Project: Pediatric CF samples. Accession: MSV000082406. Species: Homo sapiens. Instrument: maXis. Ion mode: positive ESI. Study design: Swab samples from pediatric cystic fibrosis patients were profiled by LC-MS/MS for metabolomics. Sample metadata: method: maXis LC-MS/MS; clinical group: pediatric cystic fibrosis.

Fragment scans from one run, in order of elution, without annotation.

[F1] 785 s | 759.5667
ions <- data.frame(mz = c(175.132, 117.090, 233.174, 291.214, 157.121, 505.335, 679.457, 621.410, 737.503, 563.369, 447.290, 680.460, 186.122, 273.186, 244.166, 349.255, 389.257, 409.263, 331.224, 159.137, 367.264, 525.349, 215.141, 309.226, 215.164, 397.374, 759.570, 101.096, 757.594, 738.499, 166.128, 115.075, 176.138, 755.573, 496.332, 493.856),
  ab = c(999, 764, 635, 626, 608, 492, 419, 351, 347, 322, 306, 299, 285, 279, 264, 234, 232, 221, 201, 199, 192, 188, 184, 177, 174, 168, 165, 165, 164, 161, 160, 157, 142, 140, 140, 134))

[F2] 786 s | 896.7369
ions <- data.frame(mz = c(896.738, 894.724, 157.124, 893.713, 226.950, 893.630, 540.433, 323.227, 838.636, 455.828, 337.106, 421.352, 283.245, 894.774, 204.150, 565.411, 443.367, 149.133, 892.699, 349.192, 894.651, 209.155, 411.310, 145.111, 283.323, 272.326, 656.479, 543.867, 823.660, 309.282, 393.186, 395.354, 298.135, 194.092, 430.914, 554.427),
  ab = c(999, 262, 248, 244, 192, 149, 145, 136, 126, 123, 117, 114, 109, 109, 108, 107, 96, 95, 91, 89, 89, 87, 86, 85, 85, 83, 83, 80, 80, 79, 79, 78, 77, 76, 76, 74))

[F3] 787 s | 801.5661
ions <- data.frame(mz = c(175.133, 117.090, 795.541, 233.173, 737.497, 621.414, 563.372, 505.333, 679.459, 291.214, 157.121, 115.078, 496.322, 215.163, 389.252, 447.293, 331.221, 302.203, 438.794, 215.143, 801.569, 409.763, 409.263, 195.143, 798.639, 799.581, 137.106, 467.306, 234.176, 407.295, 244.163, 799.632, 641.434, 506.329, 186.121, 380.237),
  ab = c(999, 938, 719, 657, 544, 515, 506, 458, 434, 424, 421, 389, 365, 360, 329, 313, 290, 287, 273, 262, 260, 250, 249, 223, 220, 218, 215, 214, 206, 206, 204, 200, 192, 190, 184, 176))

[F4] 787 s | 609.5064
ions <- data.frame(mz = c(609.505, 607.515, 607.470, 295.195, 297.139, 271.019, 409.274, 342.209, 325.248, 256.236, 438.281, 149.107, 337.099, 236.987, 173.146, 283.316, 336.985, 607.894, 292.079, 95.083, 203.183, 554.874, 145.099, 158.967, 244.965, 191.013, 548.193, 388.852, 328.206, 185.117, 467.311, 268.081, 348.821, 389.238, 194.165),
  ab = c(999, 212, 114, 103, 78, 60, 60, 59, 58, 56, 56, 54, 54, 53, 52, 50, 50, 48, 47, 47, 46, 45, 42, 42, 42, 40, 40, 39, 37, 36, 36, 35, 35, 35, 35))

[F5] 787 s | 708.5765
ions <- data.frame(mz = c(365.134, 687.131, 687.469, 366.138, 361.236, 687.797, 686.796, 411.358, 705.570, 137.134, 200.950, 706.572, 367.141, 412.367, 226.956, 283.268, 407.323, 279.161, 653.633, 438.284, 183.099, 362.235, 343.227, 357.208, 284.266, 135.117, 216.918, 297.165, 424.366, 687.517, 612.479, 98.095, 341.016, 228.156, 251.160, 255.257),
  ab = c(999, 327, 320, 317, 233, 204, 192, 166, 132, 132, 128, 125, 123, 122, 118, 111, 109, 106, 104, 103, 100, 99, 98, 98, 94, 94, 91, 89, 89, 83, 82, 81, 81, 79, 79, 79))

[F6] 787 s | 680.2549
ions <- data.frame(mz = c(365.135, 337.101, 175.132, 117.091, 233.176, 366.133, 157.123, 621.420, 447.297, 115.075, 389.252, 338.105, 563.370, 186.121, 407.303, 291.216, 505.339, 234.175, 231.164, 663.450, 465.340, 662.605, 137.104, 503.311, 409.267),
  ab = c(999, 453, 395, 268, 232, 160, 159, 135, 133, 126, 122, 100, 84, 83, 76, 71, 63, 59, 50, 46, 45, 45, 44, 41, 41))

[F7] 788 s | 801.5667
ions <- data.frame(mz = c(233.175, 175.132, 117.089, 563.381, 115.074, 621.422, 505.335, 447.294, 438.279, 456.320, 679.450, 795.548, 467.306, 798.628, 503.321, 215.148, 409.270, 99.082, 380.249, 801.560, 407.292, 680.459, 553.363, 737.499, 291.229, 157.125, 797.642, 389.250, 797.546, 286.856, 351.228, 251.185, 186.123, 525.353, 485.343, 362.923),
  ab = c(999, 821, 771, 539, 471, 409, 386, 385, 335, 331, 323, 299, 279, 264, 263, 258, 235, 231, 230, 230, 218, 207, 205, 195, 193, 190, 188, 180, 180, 177, 170, 169, 167, 166, 164, 161))

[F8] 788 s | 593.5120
ions <- data.frame(mz = c(593.510, 591.502, 302.307, 391.391, 279.118, 237.033, 229.167, 460.868, 356.895, 183.059, 145.102, 172.010, 365.143, 321.246, 280.250, 135.113, 197.073, 218.932, 373.842, 591.411, 283.181, 402.099, 458.360, 244.841, 392.081, 212.047, 300.948, 544.571, 259.911, 325.190),
  ab = c(999, 109, 98, 93, 92, 89, 87, 82, 77, 75, 73, 69, 69, 68, 66, 64, 64, 64, 62, 62, 60, 58, 58, 56, 56, 55, 55, 55, 54, 54))

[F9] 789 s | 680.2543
ions <- data.frame(mz = c(365.135, 337.103, 621.424, 117.090, 563.377, 366.137, 505.334, 389.249, 447.291, 175.134, 233.176, 291.216, 338.110, 157.123, 506.333, 622.419, 115.074, 99.081, 425.311, 195.151),
  ab = c(999, 497, 200, 195, 189, 152, 151, 143, 136, 124, 107, 97, 92, 78, 76, 75, 62, 49, 48, 46))

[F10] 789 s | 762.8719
ions <- data.frame(mz = c(233.174, 175.132, 621.415, 186.125, 679.458, 99.081, 447.300, 563.372, 737.503, 505.339, 291.218, 157.123, 115.077, 117.092, 496.329, 525.347, 389.252, 244.164, 313.194, 467.310, 331.209, 496.828, 215.146, 273.183, 234.180, 438.283, 409.271, 380.739, 467.810, 302.204, 166.128, 545.371, 564.383, 267.181, 309.223, 554.866),
  ab = c(999, 838, 822, 691, 688, 676, 676, 637, 590, 539, 490, 485, 480, 466, 440, 397, 392, 376, 353, 340, 331, 305, 300, 296, 291, 289, 280, 262, 254, 252, 250, 234, 233, 224, 222, 221))

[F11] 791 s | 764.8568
ions <- data.frame(mz = c(764.860, 117.092, 496.832, 737.493, 447.285, 679.456, 467.302, 389.249, 233.174, 505.333, 438.288, 738.504, 175.132, 563.374, 197.111, 286.859, 583.387, 186.124, 244.168, 273.186, 438.785, 763.196, 157.124, 157.105, 561.359, 564.380, 313.706, 525.373, 487.326, 226.949, 173.116, 761.544, 621.433, 439.289, 555.366, 496.329),
  ab = c(999, 644, 546, 503, 488, 478, 459, 451, 385, 349, 341, 309, 295, 293, 281, 281, 278, 275, 264, 257, 248, 225, 220, 219, 218, 212, 206, 205, 203, 173, 160, 159, 158, 148, 147, 146))

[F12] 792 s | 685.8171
ions <- data.frame(mz = c(447.293, 679.465, 233.175, 117.090, 175.133, 157.121, 505.337, 115.075, 389.248, 291.216, 273.185, 621.423, 186.124, 563.375, 680.467, 622.424, 226.950, 496.334, 409.265, 309.228, 215.139, 429.281, 313.194, 525.349, 390.254, 166.126, 438.785, 215.167, 314.198, 216.926, 496.829, 619.388, 564.392, 176.134, 674.492, 206.138),
  ab = c(999, 845, 780, 766, 728, 699, 596, 528, 479, 441, 394, 384, 378, 343, 316, 290, 277, 264, 257, 249, 247, 240, 237, 227, 224, 223, 222, 212, 201, 195, 194, 189, 187, 185, 185, 182))

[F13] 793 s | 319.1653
ions <- data.frame(mz = c(319.166, 237.115, 213.113, 212.105, 238.106, 278.157, 236.110, 278.142, 107.060, 105.038, 214.120, 215.092, 149.055, 154.062, 230.138, 130.063, 82.061, 200.089, 136.107, 235.157, 202.099, 194.084, 303.143, 96.042, 263.118, 264.127, 243.117, 274.105, 261.170, 276.785, 261.105, 202.895, 229.120, 302.191, 230.100, 259.095),
  ab = c(999, 334, 259, 133, 132, 123, 119, 117, 94, 82, 64, 63, 61, 61, 57, 56, 55, 55, 54, 54, 53, 53, 51, 50, 48, 48, 46, 45, 44, 43, 42, 42, 42, 39, 37, 36))

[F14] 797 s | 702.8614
ions <- data.frame(mz = c(226.950, 184.072, 362.925, 158.960, 365.135, 90.980, 257.087, 564.538, 432.916, 133.082, 135.116, 447.325, 365.269, 216.927, 565.133, 185.075, 294.938),
  ab = c(999, 180, 137, 129, 116, 78, 62, 58, 56, 53, 50, 48, 47, 46, 46, 43, 41))

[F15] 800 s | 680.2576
ions <- data.frame(mz = c(365.135, 337.102, 366.136, 367.138, 538.516, 339.107, 338.114, 365.248),
  ab = c(999, 410, 182, 62, 59, 54, 52, 46))

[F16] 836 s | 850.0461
ions <- data.frame(mz = c(808.006, 151.010, 850.045, 697.071, 699.681, 233.071, 808.998, 760.619, 644.705, 736.847, 675.963, 678.534, 656.699, 508.786, 654.679, 638.856, 369.121, 644.239, 716.653, 833.309),
  ab = c(999, 125, 124, 109, 109, 100, 84, 83, 79, 75, 74, 74, 73, 64, 64, 61, 55, 55, 55, 55))
